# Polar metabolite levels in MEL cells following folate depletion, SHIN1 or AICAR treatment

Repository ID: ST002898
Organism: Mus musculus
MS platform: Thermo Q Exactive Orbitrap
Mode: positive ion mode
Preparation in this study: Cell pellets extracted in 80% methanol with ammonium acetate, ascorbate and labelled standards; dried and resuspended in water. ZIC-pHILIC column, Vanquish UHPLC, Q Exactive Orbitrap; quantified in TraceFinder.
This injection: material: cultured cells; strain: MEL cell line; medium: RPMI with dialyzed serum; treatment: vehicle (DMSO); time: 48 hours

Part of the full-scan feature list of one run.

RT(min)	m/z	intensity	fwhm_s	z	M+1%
2.61	870.694	2.8e5	20	-	-
2.61	361.366	2.7e5	20	-	-
2.61	124.087	2.6e5	9	-	-
2.61	282.059	2.6e5	9	-	-
2.61	801.619	2.5e5	6	-	-
2.61	293.107	2.5e5	4	-	-
2.61	352.088	2.3e5	4	-	-
2.61	263.088	2.1e5	7	-	-
2.63	127.044	1.3e6	16	-	-
2.63	317.013	6.0e5	5	-	-
2.63	138.092	5.9e5	13	-	-
2.63	309.129	3.9e5	8	-	-
2.66	183.113	9.6e5	19	-	-
2.66	107.061	3.5e5	7	-	-
2.66	255.098	3.4e5	16	-	-
2.68	86.097	1.8e6	20	-	-
2.68	229.118	1.8e6	22	-	-
2.68	271.043	1.4e6	13	1	4
2.68	304.300	7.6e5	27	-	-
2.68	256.043	4.1e5	18	-	-
2.68	279.059	3.6e5	15	-	-
2.68	254.187	2.9e5	14	-	-
2.70	149.032	1.6e6	13	-	-
2.70	315.015	1.3e6	9	1	10
2.70	96.021	5.2e5	11	-	-
2.70	259.129	5.0e5	19	-	-
2.70	266.114	3.6e5	14	-	-
2.70	258.125	2.6e5	4	-	-
2.70	348.083	2.5e5	10	-	-
2.73	121.061	1.0e6	10	-	-
2.73	251.088	5.7e5	14	-	-
2.73	91.717	4.8e5	7	-	-
2.73	129.066	4.4e5	11	-	-
2.73	275.076	3.3e5	7	-	-
2.73	178.108	3.2e5	10	-	-
2.73	806.570	2.8e5	13	-	-
2.73	270.059	2.5e5	4	-	-
2.73	359.042	2.2e5	9	-	-
2.73	360.104	2.1e5	6	-	-
2.75	401.069	7.7e5	14	-	-
2.75	95.027	5.1e5	6	-	-
2.75	332.109	4.1e5	6	-	-
2.75	133.086	3.1e5	7	-	-
2.75	295.054	2.8e5	16	-	-
2.75	95.049	2.2e5	7	-	-
2.78	89.060	9.5e5	16	-	-
2.78	153.066	8.9e5	14	-	-
2.78	200.079	4.2e5	7	-	-
2.78	754.537	2.4e5	10	-	-
2.80	231.048	1.6e6	11	-	-
2.80	119.079	1.2e6	10	-	-
2.80	172.074	8.6e5	13	-	-
2.80	87.052	7.8e5	10	-	-
2.80	244.022	7.1e5	19	-	-
2.80	210.076	7.0e5	16	-	-
2.80	121.040	5.8e5	11	-	-
2.80	277.056	5.3e5	9	-	-
2.80	209.066	4.7e5	22	-	-
2.80	202.108	3.8e5	11	-	-
2.80	251.064	3.6e5	14	-	-
2.80	177.040	3.3e5	14	-	-
2.80	315.072	3.1e5	32	-	-
2.80	218.103	3.0e5	9	-	-
2.80	234.077	2.8e5	10	-	-
2.80	305.135	2.5e5	10	-	-
2.80	280.043	2.5e5	11	-	-
2.80	347.061	2.5e5	4	-	-
2.80	274.076	2.2e5	11	-	-
2.80	396.114	1.8e6	14	1	12
2.80	338.108	3.2e5	29	-	-
2.80	442.137	2.6e5	6	-	-
2.82	259.043	1.6e6	10	1	13
2.82	298.097	1.5e6	13	1	12
2.82	258.061	1.1e6	16	-	-
2.82	330.066	1.1e6	7	-	-
2.82	228.098	9.9e5	16	-	-
2.82	242.114	9.3e5	29	-	-
2.82	131.082	8.5e5	11	-	-
2.82	142.050	6.5e5	37	-	-
2.82	247.045	6.3e5	11	-	-
2.82	470.132	6.3e5	7	1	8
2.82	190.108	5.5e5	44	-	-
2.82	145.050	5.0e5	22	-	-
2.82	74.060	4.7e5	32	-	-
2.82	334.077	4.4e5	14	-	-
2.82	193.058	4.4e5	7	-	-
2.82	269.076	4.0e5	13	-	-
2.82	206.103	3.9e5	9	-	-
2.82	226.181	3.9e5	36	-	-
2.82	236.077	3.8e5	10	-	-
2.82	705.526	3.7e5	17	-	-
2.82	327.066	3.7e5	11	-	-
2.82	205.082	3.6e5	11	-	-
2.82	269.027	3.6e5	11	-	-
2.82	200.103	3.4e5	13	-	-
2.82	296.151	3.3e5	6	-	-
2.82	131.034	3.3e5	7	-	-
2.82	152.035	3.2e5	10	-	-
2.82	439.137	3.1e5	10	-	-
2.82	87.400	3.0e5	23	-	-
2.82	379.088	2.8e5	12	-	-
2.82	332.098	2.8e5	24	-	-
2.82	321.093	2.7e5	16	-	-
2.82	800.617	2.6e5	10	-	-
2.82	282.109	2.5e5	7	-	-
2.82	212.056	2.5e5	9	-	-
2.82	252.098	2.4e5	9	-	-
2.82	276.108	2.4e5	6	-	-
2.82	780.553	2.4e5	11	-	-
2.82	290.106	2.3e5	4	-	-
2.82	243.061	2.3e5	9	-	-
2.82	328.065	2.2e5	4	-	-
2.82	406.099	2.1e5	7	-	-
2.82	186.040	2.1e5	9	-	-
2.85	111.055	1.7e6	10	-	-
2.85	223.093	1.5e6	16	-	-
2.85	159.029	9.2e5	11	-	-
2.85	226.035	8.8e5	13	-	-
2.85	184.024	8.2e5	14	-	-
2.85	240.050	7.8e5	13	-	-
2.85	433.107	4.5e5	11	-	-
2.85	128.034	4.5e5	14	-	-
2.85	203.067	4.0e5	14	-	-
2.85	799.670	3.9e5	17	-	-
2.85	189.040	3.7e5	17	-	-
2.85	237.061	3.6e5	10	-	-
2.85	213.099	3.6e5	43	-	-
2.85	157.050	3.4e5	14	-	-
2.85	358.061	3.2e5	10	-	-
2.85	324.093	2.9e5	20	-	-
2.85	384.114	2.7e5	14	-	-
2.85	329.070	2.6e5	7	-	-
2.85	310.202	2.2e5	4	-	-
2.87	145.061	1.5e6	11	-	-
2.87	162.088	1.0e6	11	-	-
2.87	229.052	5.0e5	19	-	-
2.87	262.112	4.1e5	16	-	-
2.87	354.120	3.7e5	9	-	-
2.87	227.055	3.5e5	22	-	-
2.87	156.029	3.4e5	19	-	-
2.87	320.098	3.3e5	24	-	-
2.87	203.103	2.7e5	14	-	-
2.89	156.066	1.4e6	17	-	-
2.89	154.050	1.1e6	17	-	-
2.89	202.181	8.6e5	20	-	-
2.89	154.098	4.1e5	17	-	-
2.89	113.023	4.1e5	30	-	-
2.89	213.124	3.6e5	17	-	-
2.89	116.034	3.5e5	6	-	-
2.89	288.083	3.4e5	10	-	-
2.89	370.078	2.7e5	9	-	-
2.89	292.029	2.7e5	10	-	-
2.89	274.056	2.5e5	23	-	-
2.89	351.104	2.5e5	11	-	-
2.89	195.077	2.3e5	10	-	-
2.89	352.088	2.3e5	20	-	-
2.89	240.143	2.1e5	13	-	-
2.90	351.121	9.5e5	7	-	-
2.90	440.121	2.8e5	10	-	-
2.90	382.115	2.6e5	7	-	-
2.90	350.125	2.3e5	9	-	-
2.92	214.099	1.3e6	14	-	-
2.92	207.070	9.0e5	13	-	-
2.92	199.080	6.4e5	14	-	-
2.92	249.078	6.1e5	9	-	-
2.92	285.058	5.2e5	17	-	-
2.92	97.076	4.1e5	11	-	-
2.92	112.039	3.8e5	32	-	-
2.92	140.035	3.6e5	19	-	-
2.92	136.062	3.6e5	26	-	-
2.92	235.108	3.4e5	9	-	-
2.92	242.050	2.7e5	6	-	-
2.92	870.695	2.3e5	7	-	-
2.94	273.108	1.7e6	26	-	-
2.94	248.077	1.6e6	29	-	-
2.94	244.043	1.4e6	19	-	-
2.94	107.024	1.3e6	11	-	-
2.94	214.119	9.8e5	32	-	-
2.94	265.108	8.6e5	7	-	-
2.94	252.108	8.5e5	21	-	-
2.94	246.061	8.1e5	23	-	-
2.94	179.043	7.8e5	13	-	-
2.94	158.045	7.7e5	27	-	-
2.94	158.058	7.1e5	10	-	-
2.94	183.040	6.6e5	24	-	-
2.94	182.093	5.8e5	19	-	-
2.94	148.051	4.7e5	10	-	-
2.94	283.110	4.4e5	8	-	-
2.94	227.067	4.4e5	44	-	-
2.94	339.345	4.1e5	28	-	-
2.94	285.089	4.1e5	7	-	-
2.94	197.056	3.5e5	24	-	-
2.94	235.093	3.4e5	20	-	-
2.94	184.097	3.1e5	13	-	-
2.94	758.604	2.9e5	6	-	-
2.94	775.603	2.7e5	7	-	-
2.94	842.663	2.7e5	9	-	-
2.94	206.988	2.6e5	10	-	-
2.94	333.082	2.5e5	11	-	-
2.94	128.071	2.5e5	14	-	-
2.94	113.071	2.3e5	6	-	-
2.94	338.089	2.3e5	4	-	-
2.94	111.019	2.2e5	7	-	-
2.95	437.122	5.8e5	7	-	-
2.97	315.082	1.8e6	29	1	25
2.97	352.105	1.7e6	8	1	15
2.97	244.082	1.0e6	24	-	-
2.97	161.045	1.0e6	23	-	-
2.97	239.088	7.1e5	14	-	-
2.97	233.077	6.2e5	14	-	-
2.97	217.071	5.5e5	17	-	-
2.97	329.098	4.7e5	22	1	6
2.97	166.061	4.6e5	10	-	-
2.97	231.061	4.3e5	26	-	-
2.97	223.064	3.3e5	14	-	-
2.97	153.030	2.9e5	13	-	-
2.97	286.311	2.8e5	26	-	-
2.97	293.098	2.2e5	10	-	-
2.97	363.103	2.2e5	26	-	-
2.97	279.091	2.5e5	24	-	-
2.99	143.082	1.1e6	34	-	-
2.99	190.017	7.1e5	19	-	-
2.99	322.113	5.7e5	24	-	-
2.99	351.109	4.5e5	6	-	-
2.99	155.075	2.9e5	11	-	-
2.99	347.120	2.3e5	10	-	-
2.99	274.112	2.2e5	11	-	-
3.01	502.136	2.1e5	9	-	-
3.04	172.061	1.8e6	33	-	-
3.04	287.088	7.6e5	19	-	-
3.04	226.046	7.1e5	22	-	-
3.04	211.072	6.9e5	30	-	-
3.04	276.072	6.0e5	16	-	-
3.04	201.051	4.6e5	22	-	-
3.04	229.046	4.4e5	23	-	-
3.04	310.113	4.3e5	23	-	-
3.04	168.066	4.3e5	17	-	-
3.04	245.006	4.1e5	11	-	-
3.04	273.120	3.9e5	7	-	-
3.04	127.039	3.8e5	10	-	-
3.04	171.040	3.6e5	14	-	-
3.04	362.109	3.1e5	24	-	-
3.04	156.079	2.8e5	10	-	-
3.04	253.082	2.6e5	22	-	-
3.04	91.717	2.1e5	7	-	-
3.04	318.080	1.1e6	23	1	15
3.04	295.114	9.0e5	19	1	18
3.04	286.104	2.8e5	24	-	-
3.06	229.032	1.7e6	10	-	-
3.06	503.132	8.4e5	7	1	18
3.06	207.050	5.5e5	23	-	-
3.06	340.124	4.2e5	13	-	-
3.06	128.107	4.1e5	33	-	-
3.06	174.040	3.6e5	27	-	-
3.06	541.083	3.1e5	10	-	-
3.06	244.101	3.0e5	21	-	-
3.06	143.034	3.0e5	14	-	-
3.06	237.108	2.7e5	6	-	-
3.09	180.077	1.7e6	11	-	-
3.09	264.108	1.5e6	21	1	14
3.09	289.056	1.3e6	20	-	-
3.09	327.054	8.4e5	11	-	-
3.09	235.119	8.1e5	16	-	-
3.09	311.109	7.1e5	9	-	-
3.09	109.040	5.0e5	13	-	-
3.09	557.164	4.0e5	6	-	-
3.09	173.132	3.9e5	11	-	-
3.09	286.092	3.7e5	30	-	-
3.09	192.070	3.6e5	14	-	-
3.09	554.153	3.3e5	6	-	-
3.09	333.006	2.5e5	11	-	-
3.09	379.099	2.5e5	27	-	-
3.09	150.076	2.2e5	6	-	-
3.09	263.076	1.8e6	23	1	14
3.09	454.136	1.2e6	6	-	-
3.09	509.130	1.2e6	6	-	-
3.09	452.121	9.7e5	5	-	-
3.09	527.154	9.6e5	6	1	34
3.09	442.064	8.6e5	6	-	-
3.09	468.116	8.1e5	4	-	-
3.09	288.071	7.8e5	27	-	-
3.09	465.043	6.8e5	6	1	16
3.09	460.087	6.8e5	6	1	19
3.09	291.119	6.4e5	34	-	-
3.09	406.028	6.3e5	9	1	12
3.09	542.080	6.2e5	11	1	16
3.09	524.143	5.7e5	6	1	19
3.09	539.141	5.7e5	7	-	-
3.09	459.035	5.1e5	6	1	22
3.09	466.137	4.6e5	10	-	-
3.09	334.094	3.9e5	11	-	-
3.09	314.181	3.8e5	19	-	-
3.09	434.111	3.6e5	10	-	-
3.09	391.085	3.3e5	28	-	-
3.09	481.017	3.2e5	7	-	-
3.09	424.090	3.1e5	14	-	-
3.09	324.129	3.1e5	14	-	-
3.09	420.095	3.1e5	4	-	-
3.09	372.041	2.9e5	12	-	-
3.09	321.129	2.9e5	20	-	-
3.09	388.088	2.6e5	22	-	-
3.09	526.158	2.5e5	9	-	-
3.09	400.072	2.5e5	20	-	-
3.09	451.121	2.5e5	10	-	-
3.09	307.114	2.4e5	20	-	-
3.09	309.093	2.4e5	11	-	-
3.09	464.102	2.3e5	9	-	-
3.09	532.109	2.2e5	9	-	-
3.11	271.093	1.3e6	17	1	15
3.11	346.077	8.6e5	14	-	-
3.11	264.072	8.4e5	20	1	20
3.11	248.113	8.2e5	26	-	-
3.11	245.066	6.2e5	20	-	-
3.11	233.066	5.7e5	21	-	-
3.11	186.076	5.6e5	24	-	-
3.11	238.082	5.6e5	29	-	-
3.11	386.129	5.3e5	17	-	-
3.11	170.056	5.2e5	13	-	-
3.11	285.108	5.0e5	27	-	-
3.11	599.175	4.7e5	6	-	-
3.11	362.072	4.5e5	21	1	8
3.11	277.103	3.7e5	22	-	-
3.11	367.135	3.7e5	20	1	13
3.11	309.129	3.5e5	12	-	-
3.11	304.066	3.3e5	36	-	-
3.11	374.120	2.6e5	14	-	-
3.11	364.088	2.4e5	24	-	-
3.11	374.072	2.3e5	13	-	-
3.11	390.102	2.1e5	27	-	-
3.11	347.109	2.1e5	27	1	28
3.13	115.050	8.8e5	17	-	-
3.13	292.067	8.8e5	11	1	4
3.13	368.119	7.2e5	23	-	-
3.13	426.125	7.2e5	16	1	10
3.13	541.141	5.8e5	8	-	-
3.13	612.158	5.3e5	10	-	-
3.13	235.081	5.1e5	14	-	-
3.13	241.082	4.3e5	30	-	-
3.13	256.093	3.8e5	24	-	-
3.13	498.146	3.7e5	11	-	-
3.13	173.092	3.7e5	37	-	-
3.13	352.124	3.2e5	10	-	-
3.13	354.148	3.2e5	9	-	-
3.13	303.083	2.5e5	32	-	-
3.13	341.119	2.4e5	9	-	-
3.14	382.135	2.3e5	9	-	-
3.16	167.093	4.9e5	13	-	-
3.16	168.077	4.3e5	27	-	-
3.16	350.109	4.0e5	19	-	-
3.16	297.109	3.4e5	14	-	-
3.16	359.109	2.5e5	11	-	-
3.16	409.098	2.1e5	19	-	-
3.16	339.140	3.1e5	10	-	-
3.18	405.119	1.5e6	9	-	-
3.18	97.040	1.3e6	11	-	-
3.18	200.072	1.2e6	11	-	-
3.18	277.119	9.5e5	15	1	17
3.18	299.088	9.2e5	22	-	-
3.18	419.147	9.0e5	7	1	17
3.18	265.103	6.5e5	7	-	-
3.18	142.621	5.6e5	20	-	-
3.18	146.981	5.3e5	11	-	-
3.18	405.132	4.9e5	11	-	-
3.18	279.159	3.9e5	40	-	-
3.18	192.051	3.9e5	21	-	-
3.18	102.044	3.9e5	6	-	-
3.18	325.124	3.7e5	13	-	-
3.18	431.080	3.6e5	16	1	8
3.18	198.038	3.5e5	11	-	-
3.18	104.107	3.4e5	29	-	-
3.18	322.077	2.9e5	17	-	-
3.18	298.113	2.8e5	13	-	-
3.18	395.130	2.3e5	17	-	-
3.18	393.115	2.2e5	11	-	-
3.19	428.098	4.2e5	11	-	-
3.21	180.087	1.7e6	16	-	-
3.21	170.093	1.5e6	19	-	-
3.21	189.087	1.3e6	21	-	-
3.21	187.108	1.0e6	17	-	-
3.21	204.087	9.8e5	30	-	-
3.21	144.066	8.5e5	37	-	-
3.21	199.108	7.0e5	16	-	-
3.21	510.090	5.7e5	10	1	31
3.21	116.071	5.4e5	37	-	-
3.21	140.082	4.7e5	11	-	-
3.21	88.039	4.4e5	17	-	-
3.21	596.146	3.9e5	16	-	-
3.21	223.118	3.8e5	13	-	-
3.21	509.094	3.6e5	7	-	-
3.21	298.057	3.0e5	10	-	-
3.21	84.044	2.9e5	17	-	-
3.21	425.141	2.8e5	9	-	-
3.21	415.119	2.7e5	10	-	-
3.21	282.109	2.5e5	20	-	-
3.21	418.151	2.2e5	7	-	-
3.21	219.137	2.2e5	9	-	-
3.21	328.124	2.1e5	6	-	-
3.23	390.156	1.7e6	7	-	-
3.23	259.093	1.6e6	28	1	12
3.23	261.061	1.4e6	16	1	14
